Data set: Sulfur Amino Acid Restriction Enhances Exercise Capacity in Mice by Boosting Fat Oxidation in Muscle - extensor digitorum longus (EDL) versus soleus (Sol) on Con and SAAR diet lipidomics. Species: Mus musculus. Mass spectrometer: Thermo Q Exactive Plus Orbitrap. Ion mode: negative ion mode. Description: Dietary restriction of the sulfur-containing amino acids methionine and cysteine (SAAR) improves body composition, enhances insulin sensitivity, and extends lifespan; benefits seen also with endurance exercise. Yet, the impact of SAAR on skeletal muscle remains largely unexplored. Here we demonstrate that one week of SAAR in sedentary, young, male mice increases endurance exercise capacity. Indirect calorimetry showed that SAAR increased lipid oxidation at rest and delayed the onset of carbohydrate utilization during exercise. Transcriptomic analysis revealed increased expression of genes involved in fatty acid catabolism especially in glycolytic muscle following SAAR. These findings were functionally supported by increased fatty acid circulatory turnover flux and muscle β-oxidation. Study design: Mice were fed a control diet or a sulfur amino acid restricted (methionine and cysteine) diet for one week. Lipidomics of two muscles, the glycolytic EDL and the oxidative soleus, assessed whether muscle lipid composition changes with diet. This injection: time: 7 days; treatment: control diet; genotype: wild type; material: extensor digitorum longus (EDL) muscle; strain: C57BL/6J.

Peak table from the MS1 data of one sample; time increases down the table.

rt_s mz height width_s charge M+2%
628 367.285 1.7e5 32 - -
628 776.619 1.5e5 14 - -
628 749.597 1.4e5 10 - -
630 339.233 1.7e5 17 - -
631 295.264 6.9e5 13 1 -
631 732.294 6.0e5 10 1 -
631 482.068 4.0e5 11 1 68
631 836.509 2.7e5 45 - -
631 355.322 2.5e5 25 - -
633 661.469 7.7e5 7 1 -
633 743.474 1.9e5 8 1 -
633 709.469 1.7e5 6 - -
634 315.233 1.4e6 24 1 -
634 467.410 7.1e5 13 1 -
634 767.688 2.4e5 8 1 -
634 770.662 2.4e5 11 1 -
634 473.377 1.6e5 17 - -
635 427.234 1.1e6 8 1 -
635 861.501 7.4e5 10 1 14
635 381.468 1.9e5 8 - -
635 651.485 1.8e5 7 - -
635 444.224 1.7e5 8 - -
635 697.470 1.7e5 8 - -
635 471.260 1.5e5 10 - -
637 341.270 1.2e6 13 1 7
637 581.479 5.5e5 20 1 -
637 551.468 4.8e5 25 - -
637 669.458 4.1e5 10 1 -
637 637.470 3.1e5 14 1 -
637 415.321 2.2e5 11 - -
637 864.476 1.6e5 8 - -
637 920.566 1.4e5 27 1 -
638 791.451 1.4e6 11 1 38
638 755.475 1.3e6 10 1 14
638 818.468 1.1e6 11 1 16
638 220.147 8.5e5 13 1 -
638 670.409 2.5e5 11 1 -
638 614.464 1.7e5 24 - -
638 794.497 1.6e5 32 - -
640 787.657 1.1e6 11 1 15
640 665.500 4.0e5 11 1 -
640 766.614 2.0e5 11 - -
640 383.353 1.7e5 25 - -
640 869.467 1.6e5 10 1 -
640 507.369 1.4e5 11 - -
640 887.619 1.4e5 8 - -
641 790.632 1.3e6 13 1 16
641 949.605 4.6e5 10 1 -
641 341.248 2.5e5 13 - -
641 643.438 2.1e5 14 - -
641 552.471 1.7e5 24 - -
641 830.518 1.5e5 27 - -
642 750.305 1.3e6 25 - -
642 753.280 7.0e5 14 1 -
642 523.473 6.3e5 14 1 -
642 553.484 4.7e5 11 1 -
642 586.469 2.4e5 13 1 -
642 737.285 2.2e5 20 1 -
642 389.306 2.2e5 46 - -
642 727.264 1.5e5 26 - -
644 607.473 1.2e6 8 1 22
644 699.190 8.9e5 13 1 67
644 399.221 8.4e5 13 1 -
644 467.239 6.4e5 22 1 -
644 999.560 5.6e5 8 - -
644 388.210 4.7e5 13 - -
644 994.523 4.5e5 11 1 -
644 441.267 4.4e5 8 1 -
644 416.317 3.2e5 8 - -
644 978.525 2.7e5 10 1 -
644 425.364 2.1e5 32 - -
644 502.297 1.7e5 13 - -
644 985.882 1.6e5 8 - -
644 371.220 1.6e5 10 - -
644 529.439 1.5e5 8 - -
644 481.113 1.5e5 11 - -
644 584.454 1.4e5 29 - -
645 519.311 8.9e5 11 1 -
645 361.192 6.0e5 14 - -
645 711.458 5.3e5 11 1 -
645 955.677 4.4e5 8 1 -
645 587.504 3.9e5 8 1 -
645 532.213 3.1e5 10 - -
645 304.069 2.8e5 10 - -
645 483.314 2.6e5 10 - -
645 687.414 2.3e5 10 - -
645 549.241 2.1e5 15 - -
645 679.422 1.7e5 13 - -
645 543.332 1.6e5 8 - -
645 443.194 1.5e5 14 - -
645 479.113 1.4e5 10 - -
645 401.210 1.4e5 6 - -
645 443.228 1.4e5 10 - -
647 365.268 2.1e5 14 - -
647 363.189 2.0e5 11 - -
647 468.088 1.7e5 7 - -
647 469.332 1.7e5 17 - -
648 415.216 4.0e5 7 - -
648 626.271 4.0e5 10 - -
648 475.234 2.6e5 10 - -
